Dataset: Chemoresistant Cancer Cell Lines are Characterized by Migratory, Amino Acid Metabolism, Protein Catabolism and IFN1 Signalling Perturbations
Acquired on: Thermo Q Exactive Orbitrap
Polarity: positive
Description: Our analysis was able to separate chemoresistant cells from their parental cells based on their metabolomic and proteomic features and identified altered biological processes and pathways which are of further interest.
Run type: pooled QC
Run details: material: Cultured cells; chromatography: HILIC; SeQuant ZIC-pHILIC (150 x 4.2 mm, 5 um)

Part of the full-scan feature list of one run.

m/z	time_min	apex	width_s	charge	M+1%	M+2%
144.967	0.12	2.4e6	16	-	-	-
146.961	0.14	1.1e6	7	-	-	-
144.960	0.26	1.9e6	7	-	-	-
147.002	0.29	1.6e6	4	-	-	-
144.940	0.29	1.0e6	18	-	-	-
424.742	0.37	8.9e5	9	-	-	-
144.958	0.41	1.6e6	9	-	-	-
233.939	0.55	9.5e5	16	-	-	-
145.002	0.59	2.8e6	3	-	-	-
147.003	0.63	1.5e6	20	-	-	-
146.963	0.67	1.7e6	8	-	-	-
145.003	0.69	3.3e6	5	-	-	-
144.966	0.69	3.0e6	33	-	-	-
144.962	0.73	2.8e6	5	-	-	-
146.960	0.73	1.3e6	5	-	-	-
235.938	0.78	9.2e5	23	-	-	-
145.002	0.81	3.7e6	10	-	-	-
144.959	0.81	3.1e6	5	-	-	-
146.996	0.85	1.5e6	9	-	-	-
144.938	0.87	1.4e6	9	-	-	-
146.964	0.91	8.1e5	7	-	-	-
233.939	0.96	1.0e6	47	-	-	-
145.008	0.96	8.6e5	5	-	-	-
144.963	1.07	3.6e6	5	-	-	-
145.005	1.07	3.1e6	5	-	-	-
144.960	1.13	2.8e6	5	-	-	-
146.958	1.13	1.3e6	7	-	-	-
235.938	1.20	9.5e5	4	-	-	-
144.967	1.22	2.3e6	9	-	-	-
145.029	1.22	1.6e6	35	-	-	-
144.935	1.28	1.5e6	37	-	-	-
147.004	1.31	1.9e6	6	-	-	-
146.962	1.31	1.5e6	8	-	-	-
144.960	1.37	3.2e6	11	-	-	-
146.958	1.37	1.5e6	7	-	-	-
147.006	1.37	8.4e5	8	-	-	-
146.999	1.41	1.5e6	5	-	-	-
331.254	1.43	8.5e5	35	-	-	-
145.001	1.51	5.1e6	11	-	-	-
147.000	1.51	2.3e6	10	-	-	-
233.954	1.51	8.4e5	12	-	-	-
144.934	1.54	1.4e6	33	-	-	-
418.777	1.54	8.4e5	80	-	-	-
475.326	1.55	1.2e6	23	-	-	-
233.939	1.58	9.8e5	24	-	-	-
144.964	1.61	3.4e6	13	-	-	-
147.001	1.61	1.7e6	8	-	-	-
146.962	1.61	1.4e6	13	-	-	-
235.938	1.61	8.3e5	8	-	-	-
145.003	1.63	3.9e6	8	-	-	-
150.112	1.66	8.3e5	50	-	-	-
147.029	1.66	8.0e5	14	-	-	-
144.959	1.67	2.1e6	15	-	-	-
145.009	1.67	1.0e6	15	-	-	-
424.742	1.72	8.3e5	86	-	-	-
351.752	1.75	8.5e5	22	-	-	-
144.962	1.76	4.3e6	6	-	-	-
145.005	1.76	3.0e6	15	-	-	-
146.959	1.76	1.9e6	22	-	-	-
233.875	1.76	8.5e5	10	-	-	-
147.004	1.78	1.4e6	14	-	-	-
145.027	1.84	1.6e6	65	-	-	-
331.813	1.84	8.8e5	52	-	-	-
212.897	1.87	1.0e6	50	-	-	-
335.809	1.90	9.0e5	13	-	-	-
144.937	1.91	1.7e6	68	-	-	-
215.035	1.91	8.3e5	22	-	-	-
145.001	1.93	3.1e6	7	-	-	-
235.922	1.98	1.4e6	12	-	-	-
233.924	1.98	9.6e5	12	-	-	-
146.996	2.04	1.7e6	125	-	-	-
146.934	2.05	8.6e5	62	-	-	-
233.939	2.08	9.6e5	8	-	-	-
235.938	2.08	9.4e5	14	-	-	-
144.964	2.10	3.2e6	7	-	-	-
145.002	2.13	4.3e6	14	-	-	-
147.001	2.13	1.8e6	13	-	-	-
144.963	2.26	3.2e6	10	-	-	-
146.960	2.26	1.4e6	8	-	-	-
144.959	2.28	3.2e6	7	-	-	-
145.008	2.28	1.2e6	5	-	-	-
145.004	2.42	2.9e6	12	-	-	-
144.935	2.42	1.7e6	61	-	-	-
147.003	2.42	1.3e6	16	-	-	-
235.938	2.46	9.5e5	15	-	-	-
144.998	2.48	3.4e6	23	-	-	-
141.114	2.48	1.5e6	97	-	-	-
351.752	2.52	9.7e5	6	-	-	-
145.029	2.55	1.7e6	42	-	-	-
145.007	2.57	2.0e6	20	-	-	-
233.939	2.57	9.0e5	12	-	-	-
289.097	2.60	8.3e5	59	-	-	-
146.964	2.64	9.8e5	14	-	-	-
144.959	2.66	2.1e6	7	-	-	-
145.001	2.69	3.7e6	18	-	-	-
147.000	2.69	1.7e6	11	-	-	-
144.961	2.72	2.3e6	18	-	-	-
233.939	2.75	9.2e5	13	-	-	-
144.970	2.76	3.2e6	47	-	-	-
146.958	2.83	1.0e6	32	-	-	-
144.998	2.84	3.2e6	24	-	-	-
145.026	2.84	1.3e6	19	-	-	-
146.992	2.86	1.9e6	16	-	-	-
146.960	2.93	1.1e6	7	-	-	-
144.939	2.98	9.7e5	23	-	-	-
215.035	2.99	1.3e6	15	-	-	-
862.557	2.99	1.2e6	8	-	-	-
764.543	3.01	3.2e6	7	1	37	-
884.543	3.01	3.1e6	7	1	65	-
812.542	3.01	2.0e6	8	1	47	-
863.561	3.01	1.1e6	7	-	-	-
374.237	3.01	1.1e6	32	-	-	-
766.557	3.02	3.9e6	7	1	45	-
213.099	3.02	2.7e6	13	-	-	-
814.558	3.02	2.2e6	9	1	64	-
214.091	3.02	1.6e6	13	-	-	-
836.541	3.02	1.6e6	8	1	84	-
651.404	3.02	1.6e6	8	1	52	-
810.527	3.02	1.3e6	8	-	-	-
679.435	3.02	1.3e6	6	-	-	-
818.587	3.02	1.2e6	8	1	58	-
864.572	3.02	1.1e6	5	-	-	-
339.290	3.02	1.1e6	10	-	-	-
860.542	3.02	1.1e6	6	-	-	-
775.547	3.02	9.6e5	11	-	-	-
738.527	3.02	8.3e5	5	-	-	-
788.542	3.04	4.5e6	9	1	50	-
904.591	3.04	4.2e6	9	1	49	-
902.575	3.04	2.9e6	7	1	39	-
475.297	3.04	2.8e6	10	1	37	-
570.473	3.04	2.4e6	7	1	47	-
762.526	3.04	2.3e6	8	1	56	-
816.574	3.04	2.2e6	10	1	55	-
677.419	3.04	1.8e6	6	-	-	-
520.356	3.04	1.1e6	7	-	-	-
682.575	3.04	1.1e6	17	-	-	-
369.351	3.04	9.9e5	7	-	-	-
577.367	3.04	9.0e5	7	-	-	-
906.604	3.05	2.7e6	7	1	63	-
852.561	3.05	2.4e6	8	1	55	-
453.845	3.05	1.8e6	30	-	-	-
766.402	3.05	1.8e6	7	-	-	-
878.575	3.05	1.6e6	7	1	62	-
930.605	3.05	9.1e5	6	-	-	-
880.590	3.07	4.7e6	8	1	44	25
790.556	3.07	3.8e6	12	1	45	-
801.552	3.07	3.6e6	7	1	78	35
1210.813	3.07	2.6e6	8	1	73	49
990.665	3.07	2.4e6	9	1	70	-
145.001	3.07	1.7e6	7	-	-	-
760.510	3.07	1.6e6	15	-	-	-
588.484	3.07	1.3e6	11	-	-	-
786.527	3.07	1.2e6	7	1	46	-
805.576	3.07	1.0e6	5	-	-	-
610.540	3.08	2.0e6	12	-	-	-
709.511	3.08	2.0e6	7	-	-	-
826.559	3.08	1.9e6	9	1	59	-
595.641	3.08	1.7e6	20	-	-	-
352.293	3.08	1.7e6	19	-	-	-
776.551	3.08	1.4e6	5	-	-	-
1006.661	3.08	1.4e6	6	1	63	-
589.646	3.08	1.3e6	12	-	-	-
854.572	3.08	1.3e6	8	-	-	-
768.401	3.08	1.1e6	6	-	-	-
132.758	3.08	1.0e6	7	-	-	-
950.634	3.08	7.9e5	6	-	-	-
674.462	3.10	3.8e6	7	1	38	-
414.358	3.10	9.9e5	5	-	-	-
536.166	3.10	9.1e5	4	-	-	-
566.302	3.10	8.0e5	9	-	-	-
419.356	3.10	7.9e5	9	-	-	-
610.184	3.11	2.1e6	11	1	44	38
530.479	3.11	1.4e6	12	-	-	-
820.604	3.11	1.4e6	5	-	-	-
487.334	3.11	9.1e5	8	-	-	-
618.313	3.13	4.1e6	9	1	40	44
429.373	3.13	3.4e6	13	-	-	-
436.342	3.13	3.0e6	9	-	-	-
798.587	3.13	2.4e6	11	-	-	-
419.316	3.13	2.0e6	11	-	-	-
551.505	3.13	1.1e6	5	-	-	-
504.321	3.13	1.1e6	10	-	-	-
333.279	3.13	1.0e6	5	-	-	-
121.029	3.13	9.7e5	9	-	-	-
170.118	3.13	8.7e5	5	-	-	-
611.544	3.13	8.2e5	5	-	-	-
1070.756	3.14	5.5e6	8	1	79	29
586.439	3.14	4.1e6	8	1	51	-
502.316	3.14	2.7e6	14	-	-	-
401.325	3.14	2.4e6	7	-	-	-
744.546	3.14	2.3e6	15	-	-	-
724.527	3.14	2.0e6	33	-	-	-
638.570	3.14	1.8e6	18	-	-	-
558.509	3.14	1.8e6	18	1	57	-
612.555	3.14	1.6e6	15	-	-	-
463.378	3.14	1.5e6	9	-	-	-
603.465	3.14	1.3e6	9	-	-	-
504.361	3.14	1.2e6	5	-	-	-
722.511	3.14	1.0e6	7	-	-	-
624.416	3.14	1.0e6	6	-	-	-
